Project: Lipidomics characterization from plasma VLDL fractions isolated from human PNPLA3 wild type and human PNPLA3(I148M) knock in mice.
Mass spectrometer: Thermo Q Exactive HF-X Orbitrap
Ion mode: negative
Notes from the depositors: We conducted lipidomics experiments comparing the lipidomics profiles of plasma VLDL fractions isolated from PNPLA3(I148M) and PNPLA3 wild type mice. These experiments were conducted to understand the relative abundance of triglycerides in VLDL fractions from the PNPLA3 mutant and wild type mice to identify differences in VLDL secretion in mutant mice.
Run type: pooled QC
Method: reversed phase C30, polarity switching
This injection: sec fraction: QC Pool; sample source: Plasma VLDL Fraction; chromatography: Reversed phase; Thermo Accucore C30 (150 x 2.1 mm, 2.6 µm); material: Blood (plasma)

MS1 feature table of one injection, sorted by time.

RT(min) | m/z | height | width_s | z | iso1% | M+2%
22.97 | 361.1489 | 1.0e5 | 6 | - | - | -
22.99 | 947.9383 | 2.7e5 | 73 | - | - | -
22.99 | 586.8385 | 1.7e5 | 123 | - | - | -
22.99 | 1165.9880 | 1.3e5 | 17 | - | - | -
22.99 | 229.1806 | 1.2e5 | 16 | - | - | -
22.99 | 1143.9618 | 1.0e5 | 12 | 1 | 94 | -
23.00 | 485.1627 | 1.1e5 | 5 | - | - | -
23.02 | 458.8950 | 2.2e5 | 26 | - | - | -
23.02 | 694.6818 | 2.0e5 | 9 | - | - | -
23.02 | 511.4370 | 1.7e5 | 7 | - | - | -
23.02 | 412.3885 | 9.3e4 | 6 | - | - | -
23.03 | 456.8981 | 1.4e5 | 14 | - | - | -
23.03 | 1028.0776 | 1.4e5 | 9 | - | - | -
23.03 | 264.9345 | 1.3e5 | 16 | - | - | -
23.05 | 249.2129 | 1.5e5 | 9 | - | - | -
23.05 | 759.7975 | 1.3e5 | 14 | - | - | -
23.05 | 333.9387 | 1.2e5 | 8 | - | - | -
23.06 | 229.0507 | 1.6e5 | 23 | - | - | -
23.06 | 248.7757 | 9.5e4 | 5 | - | - | -
23.06 | 504.8773 | 9.4e4 | 13 | - | - | -
23.08 | 959.0011 | 1.6e5 | 11 | - | - | -
23.08 | 313.0467 | 1.5e5 | 12 | - | - | -
23.08 | 369.3381 | 1.2e5 | 19 | - | - | -
23.09 | 231.1101 | 1.8e5 | 34 | - | - | -
23.09 | 1172.9971 | 1.6e5 | 23 | - | - | -
23.09 | 610.5678 | 1.2e5 | 8 | - | - | -
23.09 | 548.8833 | 1.2e5 | 6 | - | - | -
23.11 | 300.0817 | 1.2e5 | 16 | - | - | -
23.11 | 469.4269 | 1.2e5 | 24 | - | - | -
23.11 | 239.1294 | 1.1e5 | 5 | - | - | -
23.12 | 426.9854 | 1.6e5 | 13 | - | - | -
23.12 | 1004.0018 | 1.3e5 | 5 | - | - | -
23.12 | 802.8489 | 1.3e5 | 9 | - | - | -
23.12 | 515.4567 | 1.2e5 | 12 | - | - | -
23.12 | 421.9430 | 1.1e5 | 13 | - | - | -
23.14 | 714.6250 | 2.0e5 | 88 | - | - | -
23.14 | 1029.8743 | 2.0e5 | 74 | - | - | -
23.14 | 757.6481 | 1.7e5 | 33 | - | - | -
23.14 | 637.5954 | 1.6e5 | 12 | - | - | -
23.14 | 655.6151 | 1.6e5 | 22 | - | - | -
